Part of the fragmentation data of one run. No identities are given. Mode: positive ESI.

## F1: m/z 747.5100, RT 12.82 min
high at m/z 167.121 224.951 313.060 327.207 393.182 411.161 438.334 465.250 477.332 503.458 528.995 612.527 613.337 621.056 656.565 663.472 679.963 685.350 703.327 708.499.

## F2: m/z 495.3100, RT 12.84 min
high at m/z 89.064 131.069 143.087 179.180 263.123 267.130 307.162 327.153 344.154 349.251 379.262 393.278 439.198 439.263 453.346 455.275 459.392.
mid at m/z 109.099 235.055 449.166.

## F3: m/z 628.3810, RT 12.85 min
high at m/z 89.062 127.151 133.086 258.161 283.968 301.184 356.202 372.291 407.234 443.321 453.374 457.091 469.282 470.812 482.316 485.265 498.285 519.263 523.110 546.323 547.979 610.369.

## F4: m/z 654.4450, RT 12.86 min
high at m/z 142.936 258.006 290.155 297.270 367.194 425.321 436.905 461.037 470.393 483.295 559.345 625.725 643.107.

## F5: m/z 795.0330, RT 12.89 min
high at m/z 795.031.
low at m/z 147.002 240.235 308.208 309.229 431.287 450.230 452.269 509.194 539.259 573.951 575.776 642.876 710.479 713.930.

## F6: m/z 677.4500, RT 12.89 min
high at m/z 677.441.
mid at m/z 175.133 245.984 277.050 302.157 419.177 505.335 569.007 572.397 613.047 619.404 636.961 642.248 644.393 659.640 660.676.
low at m/z 213.107 279.191 623.379 654.772 659.471.

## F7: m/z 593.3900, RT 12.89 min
high at m/z 197.131 227.130 257.011 257.047 267.993 306.207 316.190 324.970 355.074 419.317 423.223 423.884 484.929 527.103 552.303.

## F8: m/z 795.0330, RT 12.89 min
high at m/z 795.039.
low at m/z 89.068 117.094 228.159 388.349 401.313 466.262 482.851 592.888 593.064 625.178 664.524 713.005 735.972 784.026.

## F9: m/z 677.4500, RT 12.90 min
high at m/z 677.451.
mid at m/z 489.374 528.441 640.886.
low at m/z 117.094 196.105 204.156 224.164 252.269 275.142 292.298 386.815 390.029 394.402 416.719 428.277 484.387 593.387 599.504 633.325 659.667 667.155.

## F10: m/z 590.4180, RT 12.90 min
high at m/z 117.063 136.049 235.133 249.231 252.999 334.229 337.209 397.206 437.214 459.169 471.223 492.529 493.287 527.219 551.387 555.457.

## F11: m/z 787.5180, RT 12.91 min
high at m/z 787.524.
mid at m/z 624.423 728.539.
low at m/z 133.083 330.142 388.239 417.757 483.307 491.103 552.110 555.385 559.026 560.481 583.872 647.302 702.364 724.413 752.310 759.510 761.411.

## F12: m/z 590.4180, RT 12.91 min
high at m/z 189.062 195.116 250.142 251.244 268.275 367.200 367.220 451.861 547.339 549.242 549.458 555.283 580.053 590.415.
mid at m/z 123.021 245.121 327.831 354.960 498.927 573.354 585.854.

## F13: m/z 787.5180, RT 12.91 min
high at m/z 787.523.
mid at m/z 623.436.
low at m/z 180.902 223.895 242.202 253.139 390.304 416.227 465.258 510.429 564.958 706.946 744.475 773.457 779.955.

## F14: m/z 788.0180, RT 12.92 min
high at m/z 167.109 240.085 250.136 263.148 329.157 337.016 445.113 535.021 574.348 771.854.

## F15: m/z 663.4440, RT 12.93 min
high at m/z 107.083 175.037 179.068 182.091 187.049 205.058 241.095 279.214 289.103 292.310 367.266 401.293 424.298 461.256 470.902 579.301 619.373 623.450.

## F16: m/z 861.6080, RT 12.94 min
high at m/z 861.611.
mid at m/z 758.542 787.576.
low at m/z 113.046 358.833 466.150 485.303 520.285 520.526 583.263 584.300 608.128 660.358 709.058 743.581 750.414 787.625 788.569 819.990 830.519.

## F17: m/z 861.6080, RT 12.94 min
high at m/z 861.603.
low at m/z 219.215 337.718 444.191 454.102 457.266 503.304 531.393 590.407 679.513 706.496 778.094 787.548 788.557 788.581 821.972 822.551 833.527 846.346 847.689.

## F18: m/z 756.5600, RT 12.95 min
high at m/z 756.557.
mid at m/z 688.551.
low at m/z 175.138 271.148 281.042 281.057 285.098 357.238 405.966 652.974 712.330 717.005.

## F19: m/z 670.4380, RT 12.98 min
high at m/z 359.078 434.864 483.395 494.148 550.027 628.081 638.761.
mid at m/z 175.135 208.923 227.122 249.232 302.186 360.389 396.278 463.187 467.957 498.051 577.627 624.365 666.499.

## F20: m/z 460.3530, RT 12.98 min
high at m/z 137.062 160.001 167.036 177.160 204.149 233.048 243.033 247.207 278.128 319.051 390.385 419.330.

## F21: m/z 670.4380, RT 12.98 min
high at m/z 159.099 268.187 277.054 285.269 287.701 293.193 298.273 311.291 322.380 331.225 359.237 390.274 407.243 415.288 426.198 466.935 474.482 514.305 629.935 630.972 634.518 652.359.

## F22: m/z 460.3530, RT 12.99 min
high at m/z 83.049 85.104 113.102 187.093 193.164 237.219 249.001 265.108 298.100 343.087 361.300 373.340 384.212 415.089 419.301 441.269.

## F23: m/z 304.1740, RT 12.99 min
high at m/z 120.090 182.093 184.032 191.072 212.238 217.053 232.106 233.136 235.131 246.132 248.089 260.077 275.168 289.178.

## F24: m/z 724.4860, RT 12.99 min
high at m/z 724.494.
low at m/z 117.090 171.098 175.112 225.169 227.032 298.993 399.954 435.165 440.266 484.820 522.299 545.363 556.315 583.510 599.260 622.099 642.946 666.367 679.768 681.606 685.048.

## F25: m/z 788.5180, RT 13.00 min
high at m/z 116.084 171.127 262.180 269.197 275.169 400.982 405.354 472.252 526.047 616.432 618.359 715.248 770.556 785.491.
mid at m/z 249.172 291.208 511.389 578.389 603.669 639.278 705.095 720.483.

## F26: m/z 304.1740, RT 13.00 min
high at m/z 147.037 189.166 243.098 247.063 263.180 263.769 275.169.
mid at m/z 118.048 149.032 150.036 152.068 162.037 177.063 213.047 220.120 232.109 244.104 258.191 287.253 289.174 291.166 304.170.

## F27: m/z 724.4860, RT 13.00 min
high at m/z 152.109 195.109 269.090 269.258 313.285 399.314 461.350 485.367 519.853 556.330 677.969 678.447 688.429.
mid at m/z 187.108 208.873 219.109 252.177 358.193 567.392 610.364 654.384 678.468.

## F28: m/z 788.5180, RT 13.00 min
high at m/z 175.135 241.169 441.297 469.248 512.252 568.512 568.542 586.619 675.994 735.535.

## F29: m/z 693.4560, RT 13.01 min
high at m/z 693.462.
mid at m/z 549.662 644.173.
low at m/z 157.137 233.152 233.180 264.264 279.140 290.142 309.054 368.255 376.219 403.167 488.030 504.914 525.176 534.395 610.966 625.260 654.321 658.668 687.394.

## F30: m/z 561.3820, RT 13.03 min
high at m/z 90.976 177.161 263.882 264.236 273.110 398.220 430.248 439.807 483.457 525.327 527.320 529.257.

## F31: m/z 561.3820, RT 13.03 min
high at m/z 164.039 279.725 387.337 424.224 438.036 463.152.
mid at m/z 162.982 285.171 310.733 318.931 339.118 350.203 432.287 439.807 487.293 501.429.

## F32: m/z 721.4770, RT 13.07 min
high at m/z 79.058 81.034 137.105 244.160 322.061 372.184 377.273 378.927 445.217 465.242 475.051 489.944 496.189 562.758 595.874 596.908 631.480 634.446 642.314 676.440 709.346 718.145.

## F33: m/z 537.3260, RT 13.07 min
high at m/z 281.052 449.286.
mid at m/z 207.040 225.873 249.119 276.134 279.094 281.298 286.257 295.266 297.083 327.229 337.211 385.135 402.167 415.044 440.206 452.218 476.391 490.405 496.360 497.356.

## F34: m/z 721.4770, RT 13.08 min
high at m/z 721.487.
low at m/z 115.079 117.077 175.134 231.062 364.915 422.255 426.387 470.378 502.294 526.266 609.508 611.473 619.393 630.459 637.311 641.514 663.463 674.601 686.461 693.797 715.651.

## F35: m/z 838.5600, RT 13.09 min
high at m/z 207.025 247.120 281.056 355.066 363.213 490.807 529.457 616.267 724.916 752.974 776.061 794.595.
mid at m/z 566.429 793.319 793.515.

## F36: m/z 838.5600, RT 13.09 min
high at m/z 838.563.
mid at m/z 617.512.
low at m/z 251.120 289.202 297.178 486.237 536.237 551.464 558.299 727.471 757.780 773.250 775.486 787.687 788.915 792.538 823.108.

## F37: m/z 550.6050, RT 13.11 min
high at m/z 124.077 146.158 210.197 283.167 319.294 373.866 406.317 440.198 443.963 450.958 479.159 506.818 509.337 515.457 523.255 524.258.

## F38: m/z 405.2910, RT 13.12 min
high at m/z 77.014 79.058 149.041 388.310.
mid at m/z 81.071 81.075 137.046 143.087 147.122 151.052 175.064 199.112 199.153 202.051 205.104 219.122 284.253 305.121 305.240 324.215 343.338 355.339.

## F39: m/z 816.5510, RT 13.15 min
high at m/z 816.547.
mid at m/z 562.829.
low at m/z 145.104 248.032 269.005 291.217 408.269 464.215 606.888 638.622 693.398 728.494 733.912 743.441 755.570 760.504 778.418.

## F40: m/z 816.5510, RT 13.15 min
high at m/z 816.544.
low at m/z 310.147 361.236 412.301 448.328 470.103 569.520 600.413 647.506 738.494.

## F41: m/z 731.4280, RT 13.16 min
high at m/z 731.436.
low at m/z 319.221 323.007 374.205 464.429 535.302 547.332 587.417 638.914 717.465 717.972.

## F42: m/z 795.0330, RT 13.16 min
high at m/z 795.039.
mid at m/z 712.450.
low at m/z 269.201 339.190 405.049 472.297 484.385 581.306 619.264 669.831 710.918 738.300 738.525 768.481 768.513 781.393.

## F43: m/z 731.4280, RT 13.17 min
high at m/z 246.141 277.049 303.063 347.228 373.311 461.320 500.317 503.317 503.361 525.381 559.360 630.443 713.210 728.854.

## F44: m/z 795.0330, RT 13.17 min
high at m/z 367.256 424.100 459.989 460.042 475.200 525.304 575.141 645.852 679.326 723.485 736.621 741.485 751.590 754.390 755.232 757.501 772.006.

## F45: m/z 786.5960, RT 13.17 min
high at m/z 354.217 510.331 533.276 786.593.
mid at m/z 106.984 253.204 419.074 485.230 490.263 564.464 573.432 609.011 627.154 657.019 663.432 663.480 741.386.

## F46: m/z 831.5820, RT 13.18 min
high at m/z 355.066 831.572.
mid at m/z 381.074 429.083.
low at m/z 196.167 221.096 281.058 282.042 306.937 312.226 342.246 355.088 356.081 369.133 370.101 413.251 441.085 503.106 534.328 547.271 555.440 566.113.

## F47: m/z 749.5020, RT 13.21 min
high at m/z 177.113 305.188 340.166 376.253 417.343 520.510 571.345 577.325 629.467 668.994 676.425 681.375 705.434.

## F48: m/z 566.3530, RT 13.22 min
high at m/z 184.107 248.065 279.168 280.264 281.261 282.275 284.138 291.165 296.194 311.183 346.312 397.162 407.004 420.274 443.808 489.443 532.045 538.359 549.499 555.671.

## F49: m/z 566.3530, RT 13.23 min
high at m/z 99.047 135.121 250.186 255.008 261.183 291.118 295.082 310.319 312.009 312.319 325.326 328.322 352.150 363.235 380.261 396.897 429.695 430.824 466.564 467.328.

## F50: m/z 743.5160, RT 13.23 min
high at m/z 743.527.
mid at m/z 697.337.
low at m/z 291.235 312.256 343.024 564.548 568.718 572.307 697.096 716.473 725.506 725.966.

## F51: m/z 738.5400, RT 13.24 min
high at m/z 738.547.
low at m/z 199.034 227.196 245.127 255.233 548.701 550.418 692.979 711.520.

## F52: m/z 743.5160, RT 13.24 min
high at m/z 248.166 435.229 715.478 725.371.
mid at m/z 185.079 189.058 191.999 228.088 237.161 275.130 331.184 404.344 423.258 528.314 582.534 591.434 618.330 635.505 673.916 715.433 725.436 728.419.

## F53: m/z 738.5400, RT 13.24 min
high at m/z 738.542.
mid at m/z 227.197 227.208 615.498.
low at m/z 224.165 255.235 300.957 366.266 373.107 424.200 444.452 679.495.

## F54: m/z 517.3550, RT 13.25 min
high at m/z 100.111 137.128 232.051 275.177 295.026 317.230 318.215 347.249 363.292 408.356 412.123 449.362 455.421 477.304 481.369.

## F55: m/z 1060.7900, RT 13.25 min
high at m/z 1060.775.
mid at m/z 1013.686.
low at m/z 156.997 176.056 227.196 227.206 227.215 228.210 361.976 374.094 1039.567 1042.769 1044.792.

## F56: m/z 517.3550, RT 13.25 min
high at m/z 255.256 517.357.
mid at m/z 415.166 422.448.
low at m/z 69.031 135.117 238.129 251.042 263.156 267.179 305.212 349.176 413.228 461.320 477.308.

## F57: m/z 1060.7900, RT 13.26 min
high at m/z 1060.806.
mid at m/z 227.202 645.192.
low at m/z 271.234 484.356 491.344 544.452 580.406 765.591 806.094 961.631 985.129 1020.948.

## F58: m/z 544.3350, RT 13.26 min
high at m/z 157.104 179.131 198.162 236.159 370.274 374.268 384.210 389.168 401.150 472.312 483.387 503.473 527.242 534.962.

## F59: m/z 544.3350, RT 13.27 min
high at m/z 147.069 173.112 209.104 235.031 239.198 252.147 279.056 301.214 414.718 493.350 500.162 509.440 527.388.

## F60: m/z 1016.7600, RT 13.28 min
high at m/z 227.203 1016.752.
low at m/z 225.188 228.196 271.227 315.263 359.290 465.796 565.419 592.917 635.386 669.511 754.453 770.086 859.047 932.100 934.953 955.670 975.887.

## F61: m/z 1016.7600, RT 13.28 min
high at m/z 1016.746.
mid at m/z 227.198 227.208.
low at m/z 177.115 228.212 272.221 425.092 526.969 602.252 664.747 739.836 787.318 875.516 983.228 995.146 999.702.

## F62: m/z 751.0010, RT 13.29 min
high at m/z 751.005.
mid at m/z 677.443.
low at m/z 159.139 199.125 293.136 305.218 365.155 391.261 415.213 419.088 668.970 691.470.

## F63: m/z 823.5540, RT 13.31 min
high at m/z 823.542.
low at m/z 366.387 463.337 504.258 514.130 558.367 612.689 631.534 770.592 814.448.

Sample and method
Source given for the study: cover crops
Preparation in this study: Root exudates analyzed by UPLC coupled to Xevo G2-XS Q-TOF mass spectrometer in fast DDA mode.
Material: root exudate
Title: CoverCrop RootExudates LCMS/MS DDA
